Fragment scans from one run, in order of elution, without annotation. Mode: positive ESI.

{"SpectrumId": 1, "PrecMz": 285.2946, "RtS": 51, "mz": [247.2380, 145.1186, 139.1096, 125.1310, 163.1476, 243.2326, 97.1027, 149.1334, 123.1158, 167.1379, 104.0747, 97.0655, 181.1631, 111.0803, 151.1112, 215.1968, 103.0549, 125.0962, 231.0490, 242.0502, 107.0837, 173.1563, 229.2080, 266.2554, 111.9605, 182.8983, 187.1658, 102.9278, 103.0727, 135.1162, 233.2066, 283.1511, 95.0846, 105.0707, 109.1006, 117.0877], "RelativeIntensity": [100, 73, 69, 54, 53, 52, 48, 44, 43, 42, 40, 38, 38, 37, 36, 36, 33, 33, 33, 32, 31, 28, 28, 28, 27, 27, 27, 26, 26, 26, 26, 26, 25, 25, 25, 25]}

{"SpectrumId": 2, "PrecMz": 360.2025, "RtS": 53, "mz": [163.0749, 105.0685, 122.0978, 105.0339, 142.0711, 176.0587, 106.0391, 260.0279, 311.0521, 323.0060, 164.0748], "RelativeIntensity": [100, 20, 14, 13, 9, 9, 8, 8, 7, 7, 5]}

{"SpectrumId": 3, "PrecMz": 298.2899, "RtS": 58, "mz": [257.2464, 275.2572, 239.2350, 258.2508, 137.1312, 201.1818, 201.0098, 113.1311, 261.1158, 111.1164, 195.1729, 228.9986, 235.0705, 157.0860, 159.1318, 202.7754, 241.2374, 275.0404, 257.9290, 109.1053, 256.9019, 276.2669], "RelativeIntensity": [100, 20, 19, 18, 13, 11, 9, 8, 8, 8, 8, 8, 8, 8, 8, 8, 8, 8, 7, 7, 7, 5]}

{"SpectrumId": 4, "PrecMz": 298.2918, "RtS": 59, "mz": [257.2472, 275.2560, 258.2484, 239.2351, 109.1010, 201.1819, 163.1539, 276.2592, 124.1241, 172.9545, 98.1085, 167.1781, 131.1107, 258.8847, 117.0921, 135.1225, 141.1083, 221.2283, 240.2346, 123.1159, 137.1301, 219.2103], "RelativeIntensity": [100, 31, 20, 9, 8, 8, 7, 7, 7, 6, 5, 5, 5, 5, 5, 5, 5, 5, 5, 4, 4, 4]}

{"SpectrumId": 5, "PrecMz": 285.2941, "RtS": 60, "mz": [153.1244, 103.0761, 117.0899, 201.1851, 135.1143, 187.1658, 137.1326, 223.1129, 145.1208, 202.1897, 149.9769, 244.2388, 97.1008, 131.1038, 163.1348, 187.0244, 225.1040, 109.0990, 111.0786, 174.9604, 204.9099, 121.1059, 167.1446, 221.0360, 139.1079, 172.1422, 241.0645, 267.9873, 283.1474, 159.1392, 265.2503, 125.0938], "RelativeIntensity": [100, 98, 98, 79, 70, 60, 58, 58, 56, 56, 53, 53, 51, 51, 51, 51, 51, 49, 49, 49, 49, 47, 47, 47, 44, 44, 44, 44, 44, 42, 42, 35]}

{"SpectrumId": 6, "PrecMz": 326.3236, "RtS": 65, "mz": [285.2787, 303.2865, 286.2793, 267.2665, 304.2862, 287.2891, 103.0751, 204.0400, 225.0205, 155.1781, 292.9020, 205.0380, 301.1205, 154.9157, 181.1584, 303.2506, 125.0961, 156.1803, 187.1646, 249.2610, 250.2629, 139.1454, 140.0028, 227.0321, 282.0916, 300.9768, 265.2537, 95.0854, 268.2709], "RelativeIntensity": [100, 34, 28, 18, 10, 9, 9, 9, 8, 7, 7, 7, 7, 6, 6, 6, 6, 6, 6, 6, 5, 5, 5, 5, 5, 5, 5, 5, 4]}

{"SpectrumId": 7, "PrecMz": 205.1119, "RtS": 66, "mz": [188.0708, 146.0596, 118.0662, 189.0733, 159.0929, 143.0719, 115.0548, 144.0806, 132.0783, 117.0570, 130.0648, 142.0652, 128.0490, 131.0719, 190.0738, 140.0452], "RelativeIntensity": [100, 29, 14, 11, 10, 9, 9, 7, 6, 6, 5, 5, 4, 3, 3, 3]}

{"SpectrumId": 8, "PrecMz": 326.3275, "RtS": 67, "mz": [285.2774, 286.2819, 303.2874, 267.2679, 304.2944, 151.1488, 201.1818, 157.1209, 123.1191, 125.1313, 179.1800, 138.1342, 233.2209, 153.1638, 137.1359, 159.1360, 215.1962, 111.1143, 163.1476, 167.1446, 173.1506, 197.0104, 253.1080, 191.1827, 265.2513, 103.0759, 131.1084, 135.1155, 95.0858, 149.1333, 195.1118, 195.1729, 153.1258, 268.2702, 249.2511, 287.2853], "RelativeIntensity": [100, 20, 18, 13, 11, 9, 8, 8, 7, 7, 7, 6, 6, 6, 6, 6, 6, 6, 6, 6, 6, 6, 6, 5, 5, 5, 5, 5, 5, 5, 5, 5, 5, 5, 4, 4]}

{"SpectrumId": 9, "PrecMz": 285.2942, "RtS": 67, "mz": [103.0754, 265.2500, 117.0892, 115.0742, 135.1141, 145.1182, 268.2651, 201.1876, 123.1183, 151.1509, 229.2179, 168.0480, 111.0807, 125.0972, 89.0581, 114.0953, 172.0222, 263.1953, 195.1784, 182.1623, 209.1917, 219.2043, 223.2109, 243.2301, 121.1015, 155.0766, 159.1340, 181.0451, 216.2092, 233.2117, 97.1047, 104.0808, 127.0853, 139.1114, 187.1698, 177.1655], "RelativeIntensity": [100, 80, 68, 62, 58, 58, 53, 48, 47, 47, 45, 43, 40, 40, 38, 38, 38, 38, 37, 35, 35, 35, 35, 35, 33, 33, 33, 33, 33, 33, 32, 32, 32, 32, 32, 30]}

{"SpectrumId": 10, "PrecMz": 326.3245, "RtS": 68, "mz": [285.2802, 286.2822, 267.2651, 201.1866, 209.1896, 304.2887, 303.2919, 179.0629, 95.0856, 109.0970, 122.1034, 117.0469, 125.0917, 150.1377, 287.2828, 93.0705, 133.1032, 137.1266, 151.1504, 155.1063, 177.1605, 297.1159, 316.1077, 110.0710, 153.1244, 261.2347, 123.1152, 167.1472, 234.1509, 275.1492, 295.1009, 131.1071, 179.1788], "RelativeIntensity": [100, 24, 14, 12, 10, 10, 8, 7, 7, 7, 7, 6, 6, 6, 6, 6, 6, 6, 6, 6, 6, 6, 6, 6, 6, 6, 5, 5, 5, 5, 5, 5, 5]}

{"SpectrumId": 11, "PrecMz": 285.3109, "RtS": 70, "mz": [159.1334, 109.1024, 163.1512, 272.0907, 137.1335, 97.0616, 202.1982, 266.2456, 199.1668, 265.2202, 95.0856, 125.0917, 149.1259, 243.2279, 276.1890, 278.1849, 135.1154, 239.1537, 201.1817, 265.2459, 167.1433, 247.2485, 103.0739], "RelativeIntensity": [100, 98, 88, 66, 63, 61, 61, 61, 56, 54, 46, 46, 46, 46, 46, 46, 44, 41, 39, 39, 37, 37, 34]}

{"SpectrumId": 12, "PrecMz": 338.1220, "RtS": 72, "mz": [188.0729, 245.0661, 321.6711, 292.8953, 229.0979, 280.0618, 313.2042], "RelativeIntensity": [100, 70, 64, 61, 58, 58, 49]}

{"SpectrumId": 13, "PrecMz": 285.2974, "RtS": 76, "mz": [117.0912, 103.0719, 109.0991, 243.2323, 173.1506, 101.0606, 125.0984, 247.2452, 149.1338, 181.1631, 153.1346, 191.1800, 121.0983, 143.1062, 205.1947, 215.2018, 217.0783, 111.0766, 136.1227, 154.1767, 157.0611, 230.2338, 104.0747, 268.1696, 97.0597, 113.1290, 115.0764, 135.1147, 145.1206, 171.0354, 175.9691, 229.2143, 111.1152, 146.1234, 159.1385, 167.1806], "RelativeIntensity": [100, 78, 64, 63, 51, 47, 46, 46, 42, 39, 38, 35, 33, 33, 32, 32, 32, 31, 31, 31, 31, 31, 29, 29, 28, 28, 28, 28, 28, 28, 28, 28, 26, 26, 26, 26]}

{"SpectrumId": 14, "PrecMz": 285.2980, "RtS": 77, "mz": [103.0756, 125.0956, 247.2386, 173.1505, 139.1092, 117.0891, 201.1873, 187.1667, 111.1184, 127.0740, 149.1312, 226.2210, 283.1503, 123.1160, 263.1404, 95.0817, 101.0591, 107.0919, 138.1318, 165.1201, 268.1253, 98.0670, 109.1023, 129.0878, 195.1117, 210.0905, 241.2465, 243.2331, 93.0686, 118.0924, 159.1358, 166.0770, 177.1551, 183.0973, 215.1988, 246.0380], "RelativeIntensity": [100, 97, 81, 72, 69, 62, 62, 50, 43, 43, 43, 41, 41, 40, 40, 38, 38, 38, 38, 38, 38, 36, 34, 34, 34, 34, 34, 34, 33, 33, 33, 33, 33, 33, 33, 33]}

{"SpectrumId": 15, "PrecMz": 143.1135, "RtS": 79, "mz": [125.0953, 104.0058, 115.0522, 118.0681, 117.0578, 100.0319, 97.0675, 129.0585, 113.0888, 100.9507, 107.0839, 127.0383, 103.0489, 141.1117], "RelativeIntensity": [100, 65, 65, 62, 52, 35, 34, 32, 31, 30, 30, 30, 28, 20]}

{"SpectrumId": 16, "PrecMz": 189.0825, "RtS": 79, "mz": [146.0597, 118.0652, 170.0652, 144.0790, 115.0541, 117.0584, 143.0717, 142.0659, 116.0587, 91.0544, 151.0795, 137.9824, 145.0727, 143.0325, 120.0210, 155.0693, 181.9532, 147.0671, 171.0623, 167.9790], "RelativeIntensity": [100, 43, 31, 29, 27, 21, 19, 19, 14, 9, 9, 8, 8, 8, 8, 8, 8, 7, 6, 5]}

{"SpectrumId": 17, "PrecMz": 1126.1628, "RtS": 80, "mz": [188.0697, 205.0966, 922.0054, 206.1019, 146.0614, 189.0720, 923.0090, 209.0718, 923.2155, 427.3839, 819.3652, 187.0136, 892.6522, 789.9758], "RelativeIntensity": [100, 49, 33, 27, 21, 13, 11, 10, 10, 8, 8, 7, 7, 5]}

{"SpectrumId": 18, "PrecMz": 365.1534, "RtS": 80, "mz": [188.0720, 118.0665, 205.0943, 243.0999, 285.2720, 294.8755, 161.1159, 134.0615, 149.0192, 206.0984, 236.1050, 240.1301], "RelativeIntensity": [100, 96, 86, 60, 48, 48, 46, 40, 38, 38, 38, 38]}

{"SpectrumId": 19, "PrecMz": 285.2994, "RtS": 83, "mz": [247.2426, 103.0756, 135.1155, 201.1855, 117.0888, 173.1548, 109.0958, 125.0969, 163.1506, 181.1537, 107.0864, 99.0837, 157.0612, 231.0672, 261.2457, 215.2041, 225.1041, 131.1065, 143.1062, 177.1605, 115.0721, 116.0788, 123.1133, 124.0931, 196.1463, 199.1678, 243.2253, 95.0847, 127.1458, 128.0509, 160.1396, 178.1649, 199.0725, 217.0696, 229.1641, 121.0982], "RelativeIntensity": [100, 77, 75, 71, 61, 61, 57, 54, 52, 50, 46, 45, 45, 45, 45, 43, 43, 41, 41, 41, 39, 38, 38, 38, 38, 38, 38, 36, 36, 36, 36, 36, 36, 36, 36, 34]}

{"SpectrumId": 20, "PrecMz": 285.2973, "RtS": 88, "mz": [201.1821, 215.2024, 117.0915, 135.1155, 95.0846, 177.1631, 111.1160, 125.0938, 103.0753, 205.1823, 111.0799, 149.1329, 121.0999, 131.1077, 141.0917, 98.1025, 156.9813, 247.2421, 105.0321, 109.0998, 140.1157, 153.1251, 163.1467, 178.1621, 199.2070, 229.1158, 267.9384, 173.1516, 174.9577, 217.2130, 240.0253, 242.0532, 245.2092, 136.1157, 165.1636, 167.1394], "RelativeIntensity": [100, 96, 93, 80, 71, 68, 66, 66, 61, 61, 59, 57, 55, 46, 43, 39, 39, 39, 38, 38, 38, 38, 38, 38, 38, 38, 38, 36, 36, 36, 36, 36, 36, 34, 34, 34]}

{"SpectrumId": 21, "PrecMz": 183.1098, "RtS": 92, "mz": [143.9541, 159.9702, 181.0775, 138.0574, 141.9560, 170.0539, 153.0568, 95.9697, 98.9590, 109.0637, 124.0842, 138.0921, 136.0745, 97.9688, 124.9916, 137.0614, 139.0305, 165.0563, 123.0190, 133.9716, 123.0433, 165.0903], "RelativeIntensity": [100, 83, 81, 67, 62, 62, 57, 52, 52, 52, 52, 52, 50, 48, 48, 48, 48, 48, 45, 45, 43, 36]}

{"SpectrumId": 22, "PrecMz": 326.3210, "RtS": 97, "mz": [285.2790, 303.2856, 286.2825, 267.2693, 304.2885, 215.1997, 153.1638, 268.2707, 247.2456, 95.0848, 194.9786, 197.2365, 105.0730, 264.8106, 288.0095, 99.0817, 103.0752, 181.0452, 183.0947, 211.9767, 247.0309, 250.1184, 283.1011, 289.9291, 103.0550, 131.1060, 181.1575, 192.1710, 205.1748, 247.0028, 256.8860, 137.1313], "RelativeIntensity": [100, 27, 25, 23, 13, 12, 9, 9, 8, 7, 7, 7, 7, 7, 7, 6, 6, 6, 6, 6, 6, 6, 6, 6, 6, 6, 6, 6, 6, 6, 6, 5]}

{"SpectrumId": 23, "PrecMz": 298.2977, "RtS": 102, "mz": [257.2467, 258.2511, 239.2356, 123.1188, 101.0586, 137.1337, 166.0899, 167.0573, 109.0949, 276.2621, 97.0656, 201.1846, 153.1220, 173.1558, 237.2184, 275.2511], "RelativeIntensity": [100, 31, 20, 9, 9, 9, 9, 9, 9, 8, 8, 8, 7, 7, 7, 5]}

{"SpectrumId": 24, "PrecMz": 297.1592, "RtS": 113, "mz": [257.2485, 239.2359, 136.0636, 275.2580, 109.1011, 280.1181, 258.2504, 211.0709, 166.0885, 232.0961, 278.1025, 120.0796, 279.1326, 175.0711, 170.0853, 120.8786, 181.1230, 289.2899, 97.0981, 123.0567, 257.1031, 295.1364, 201.0214, 107.0818, 121.0842, 137.1477, 145.0489, 150.0746, 169.0627, 169.0885, 172.0460, 184.1024, 151.0431, 103.0765, 159.1412, 194.0446], "RelativeIntensity": [100, 19, 18, 18, 13, 13, 10, 9, 9, 9, 9, 8, 7, 7, 7, 6, 6, 6, 6, 6, 6, 6, 5, 5, 5, 5, 5, 5, 5, 5, 5, 5, 5, 5, 5, 5]}

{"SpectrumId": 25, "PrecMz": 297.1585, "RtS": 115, "mz": [257.2476, 258.2490, 275.2580, 279.1310, 120.0809, 239.2323, 152.0349, 166.0856, 201.1763, 125.1318, 101.0606, 123.0566, 166.0592, 103.0732, 259.2592, 281.1110, 119.0494, 164.0974, 187.1687, 195.0391, 215.1991, 219.2103, 273.1349, 98.0671, 135.1179, 238.0797, 246.0383, 251.1509, 131.0902, 173.0932, 184.0861, 211.0701, 232.1051, 234.1206, 257.8143, 131.1073], "RelativeIntensity": [100, 35, 24, 12, 11, 10, 10, 9, 7, 6, 6, 6, 6, 5, 5, 5, 5, 5, 5, 5, 5, 5, 5, 5, 5, 5, 5, 5, 5, 5, 5, 5, 5, 5, 5, 4]}

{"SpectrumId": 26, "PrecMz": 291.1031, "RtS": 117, "mz": [139.0385, 123.0433, 165.0545, 147.0424, 207.0670, 273.0695, 127.0002, 163.0930, 261.1385, 245.0974, 276.1231, 289.2950, 107.0480, 133.0666, 151.0405, 273.1743, 91.0562, 166.0823, 259.0767, 111.0494, 124.0511, 140.0390, 144.9866, 162.0663, 163.1488, 166.0567, 179.0631, 137.0615, 181.0514, 201.1142, 233.0662, 235.0554, 284.9339, 209.0677], "RelativeIntensity": [100, 48, 33, 20, 13, 10, 9, 9, 9, 8, 8, 8, 8, 8, 8, 8, 7, 7, 7, 7, 7, 7, 7, 7, 7, 7, 7, 7, 7, 7, 7, 7, 7, 6]}

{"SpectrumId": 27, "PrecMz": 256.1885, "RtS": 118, "mz": [239.1484, 133.0862, 131.1044, 130.0493, 125.1341, 254.1467, 103.0747, 177.1111, 178.1120, 241.1543, 149.1334, 240.1531, 145.1195, 213.9244, 101.0626, 162.0031, 163.0803, 125.0985, 142.0712, 123.1140, 157.1226, 173.1573, 177.1669, 195.1239, 201.1256, 95.0861, 196.1241, 201.1908, 229.1282, 97.1009, 109.0992, 129.0880, 137.0546, 173.0540, 200.0387, 223.1369], "RelativeIntensity": [100, 38, 16, 13, 13, 12, 11, 11, 10, 10, 10, 9, 9, 9, 8, 8, 7, 7, 7, 7, 7, 7, 7, 7, 6, 6, 6, 6, 6, 6, 6, 6, 6, 6, 6, 6]}

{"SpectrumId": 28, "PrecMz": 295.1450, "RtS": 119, "mz": [166.0858, 257.2474, 120.0812, 232.0967, 186.0907, 167.0874, 239.2358, 275.2558, 278.1027, 252.1190, 136.0781, 121.0818, 280.1226, 279.1318, 170.0563, 249.1311, 125.0718, 169.0824, 123.0147, 181.1576, 201.1819, 233.1044, 149.0619, 153.1270, 168.0868, 200.1342, 123.0831, 193.0318, 243.0380, 103.0530, 132.0960, 148.0766, 169.0573, 208.0153, 279.0983, 125.1385], "RelativeIntensity": [100, 83, 78, 40, 33, 33, 32, 24, 23, 18, 17, 15, 13, 12, 12, 12, 12, 11, 10, 10, 10, 10, 10, 10, 10, 10, 9, 9, 9, 9, 9, 9, 9, 9, 9, 8]}

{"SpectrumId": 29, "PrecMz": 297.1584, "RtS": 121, "mz": [257.2465, 239.2378, 279.1287, 167.0893, 258.2493, 275.2542, 195.0313, 120.0781, 166.0856, 295.1245, 91.0561, 280.1199, 186.0990, 232.0474, 295.1917, 95.0826, 152.0352, 103.0570, 136.0763, 145.1182, 141.0516, 233.0965, 257.3196, 295.1590, 158.0994, 235.1072, 238.0060, 117.0899, 126.0899, 128.0464, 180.0941, 185.9276, 187.1665, 223.1546, 113.1353, 155.1782], "RelativeIntensity": [100, 35, 33, 28, 24, 21, 18, 17, 17, 17, 14, 13, 12, 12, 12, 12, 12, 11, 11, 11, 11, 11, 11, 11, 10, 10, 10, 10, 10, 10, 10, 10, 10, 10, 9, 9]}

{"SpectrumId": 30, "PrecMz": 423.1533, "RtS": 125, "mz": [291.0867, 139.0381, 292.0916, 123.0434, 147.0422, 165.0538, 388.8451, 304.0882, 343.8490, 415.1505, 418.8816, 421.2368, 303.0900, 124.1131, 124.0496, 161.0680, 307.1443, 366.9109, 419.2194, 152.1126, 208.0554, 313.1526, 383.1851, 410.1949, 413.1518, 111.0242, 113.9892, 148.0403, 249.0787, 140.0415, 174.1252, 285.0714, 329.1559, 352.2015, 417.4140, 181.0452], "RelativeIntensity": [100, 34, 30, 23, 19, 10, 9, 9, 9, 9, 9, 9, 9, 8, 8, 8, 8, 8, 8, 7, 7, 7, 7, 7, 7, 7, 7, 7, 7, 7, 7, 7, 7, 7, 7, 6]}

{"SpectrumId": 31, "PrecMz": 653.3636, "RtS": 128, "mz": [337.1021, 110.0704, 503.1846, 615.7134, 210.1223, 651.8165, 136.0795, 600.9391, 300.1324, 425.2655, 542.9224, 292.0928, 369.1382, 558.3032, 574.0417, 651.0198, 168.0892, 300.0601, 147.0429, 167.0857, 274.8789, 302.1300, 332.1455, 335.1270, 540.7657, 594.2564, 112.0860, 141.1082, 213.0954, 268.1110, 575.8008, 620.3694, 129.1082, 178.0614, 199.1313, 212.1358], "RelativeIntensity": [100, 57, 41, 40, 39, 39, 37, 37, 36, 36, 36, 34, 34, 34, 34, 34, 33, 33, 31, 31, 31, 31, 31, 31, 31, 31, 30, 30, 30, 30, 30, 30, 29, 29, 29, 29]}

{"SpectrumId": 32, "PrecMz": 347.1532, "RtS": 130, "mz": [185.0805, 153.0528, 186.0814, 154.0602, 125.0605, 209.1121, 172.1006, 136.0926, 139.0447, 148.0936, 168.0868, 184.0699, 213.0259, 82.9597, 127.0495, 136.0601, 185.0503, 185.1450, 199.0556, 240.1333, 269.1376, 299.1208, 333.2990, 155.0594, 181.0452, 232.0686, 147.0454, 163.0320, 221.0450, 310.1867, 317.1201, 328.1761, 151.1016, 170.0551, 189.1130, 203.0327], "RelativeIntensity": [100, 21, 11, 10, 9, 7, 6, 6, 6, 6, 6, 6, 6, 5, 5, 5, 5, 5, 5, 5, 5, 5, 5, 5, 5, 5, 5, 5, 5, 5, 5, 5, 4, 4, 4, 4]}

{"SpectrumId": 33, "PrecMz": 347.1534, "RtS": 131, "mz": [185.0803, 154.0609, 125.0593, 139.0361, 164.0811, 110.0365, 153.0520, 170.0571, 221.0479, 227.0891, 109.0293, 186.0870, 247.0621, 95.0129, 156.0437, 285.1990, 187.0843, 193.0546, 123.0440, 165.0506, 177.0521, 114.9805, 127.0539, 187.1115, 188.0754, 345.2107, 134.0477, 168.0893, 169.0444, 181.1013, 204.0060, 288.1005, 344.4022, 155.0346, 184.0717, 253.0827], "RelativeIntensity": [100, 19, 17, 17, 12, 12, 12, 12, 11, 11, 10, 10, 9, 8, 8, 8, 8, 7, 7, 7, 7, 7, 7, 7, 7, 7, 6, 6, 6, 6, 6, 6, 6, 6, 6, 6]}

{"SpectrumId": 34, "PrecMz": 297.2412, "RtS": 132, "mz": [283.1745, 257.2479, 149.1175, 133.0858, 275.2581, 177.1113, 239.1480, 131.1061, 239.2391, 258.2514, 117.0907, 95.0898, 230.0588, 165.1687, 200.0132, 103.0731, 111.0808, 121.0665, 151.1137, 213.0838, 135.1178, 151.1479, 170.0903, 183.0678, 209.1178, 159.0783, 183.1673, 202.9226, 182.1114, 240.2413, 256.0136, 120.0819, 128.0576, 137.1312, 138.1412, 141.1649], "RelativeIntensity": [100, 84, 72, 57, 31, 29, 21, 18, 18, 14, 14, 9, 9, 9, 9, 8, 8, 8, 8, 8, 8, 8, 8, 8, 8, 8, 8, 8, 7, 7, 7, 7, 7, 7, 7, 7]}

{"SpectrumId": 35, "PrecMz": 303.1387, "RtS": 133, "mz": [137.0591, 122.0368, 187.0951, 187.1332, 285.2790, 136.0786, 170.9730, 121.0549, 134.0839, 138.0645, 105.0342, 138.0884, 205.1007, 229.2243, 253.0732, 94.0405, 103.0590, 117.0598, 133.0505, 143.0824, 161.0554, 181.0612, 197.0745, 238.1655, 273.1544, 186.0912, 214.0862, 239.0837, 122.0683, 146.0585, 152.0659, 183.0785, 209.0919, 260.0695, 284.1856, 273.1099], "RelativeIntensity": [100, 34, 21, 18, 18, 17, 14, 13, 13, 13, 12, 12, 12, 12, 12, 12, 12, 12, 12, 12, 12, 12, 12, 12, 11, 11, 11, 11, 10, 10, 10, 10, 10, 10, 10, 8]}

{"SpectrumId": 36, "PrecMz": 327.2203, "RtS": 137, "mz": [133.0859, 285.2791, 177.1112, 286.2822, 283.1733, 239.1483, 134.0891, 109.0992, 303.2870, 103.0741, 120.0813, 123.1178, 195.1175, 97.1008, 125.1340, 325.1664, 276.1463, 149.1358, 166.0823, 221.1430, 275.0769, 214.1690, 233.2104, 135.0763, 259.0608, 267.2663, 310.1918, 187.1687, 95.0829, 117.0908, 137.1313, 211.1411, 281.8481, 304.2975, 115.0786, 149.0945], "RelativeIntensity": [100, 68, 41, 27, 18, 16, 13, 11, 9, 9, 8, 8, 8, 8, 8, 7, 6, 6, 6, 6, 6, 5, 5, 5, 5, 5, 5, 5, 5, 5, 5, 5, 5, 5, 4, 4]}

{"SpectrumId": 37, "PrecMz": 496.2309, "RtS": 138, "mz": [185.0805, 281.1012, 227.0914, 209.0802, 317.1201, 186.0844, 197.0806, 153.0546, 154.0634, 115.0359, 133.0498, 299.1123, 259.0786, 229.0918, 267.1450, 347.1289, 178.0615, 351.0956, 129.0992, 335.1197, 166.0605, 139.0360, 221.0804, 125.0608, 269.1016, 295.0998, 95.0116, 263.0865, 247.0995, 251.0927, 475.2327, 488.9882, 365.1497, 388.1239, 464.9740, 177.0573], "RelativeIntensity": [100, 47, 46, 39, 34, 28, 21, 18, 18, 17, 16, 14, 12, 12, 12, 12, 11, 10, 10, 10, 10, 9, 9, 9, 9, 9, 9, 9, 8, 8, 8, 8, 7, 7, 7, 7]}

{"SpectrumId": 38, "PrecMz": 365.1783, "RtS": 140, "mz": [167.0673, 363.1615, 263.1320, 136.0602, 120.0777, 123.0412, 222.0127, 275.9944, 287.0993, 357.7040, 219.0720, 303.1090, 106.0494, 107.0550, 199.0753, 110.0711, 187.1360, 251.1572, 252.1317, 263.0859, 171.9937, 186.1148, 199.0529, 227.1612, 299.0796, 301.1116, 323.1813, 348.0699], "RelativeIntensity": [100, 86, 82, 78, 53, 49, 47, 47, 47, 47, 45, 45, 43, 43, 43, 41, 41, 41, 41, 41, 39, 39, 39, 39, 39, 39, 39, 39]}

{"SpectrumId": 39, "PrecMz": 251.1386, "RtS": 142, "mz": [121.0638, 138.0923, 167.1806, 181.0612, 107.0467, 139.0916, 234.1114, 137.1313, 206.0785, 131.0856, 177.0574, 226.0387, 105.0668, 234.1661, 167.0701, 188.0591, 215.0531], "RelativeIntensity": [100, 77, 45, 45, 43, 43, 43, 41, 41, 40, 40, 40, 38, 38, 36, 36, 36]}

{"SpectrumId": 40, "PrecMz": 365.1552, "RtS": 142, "mz": [363.1623, 363.2208, 136.0601, 321.0831, 141.0729, 162.0232, 173.1271, 306.9667, 347.1121, 198.0947, 267.2719, 96.0127, 291.1288, 120.0797, 166.0874, 187.1033, 201.1227], "RelativeIntensity": [100, 57, 51, 49, 47, 42, 42, 42, 42, 40, 40, 38, 38, 36, 36, 36, 36]}

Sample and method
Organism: Homo sapiens
Acquired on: maXis
Study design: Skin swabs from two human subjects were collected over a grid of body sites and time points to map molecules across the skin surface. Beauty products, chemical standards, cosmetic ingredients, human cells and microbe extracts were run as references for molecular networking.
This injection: material: skin swab
Project: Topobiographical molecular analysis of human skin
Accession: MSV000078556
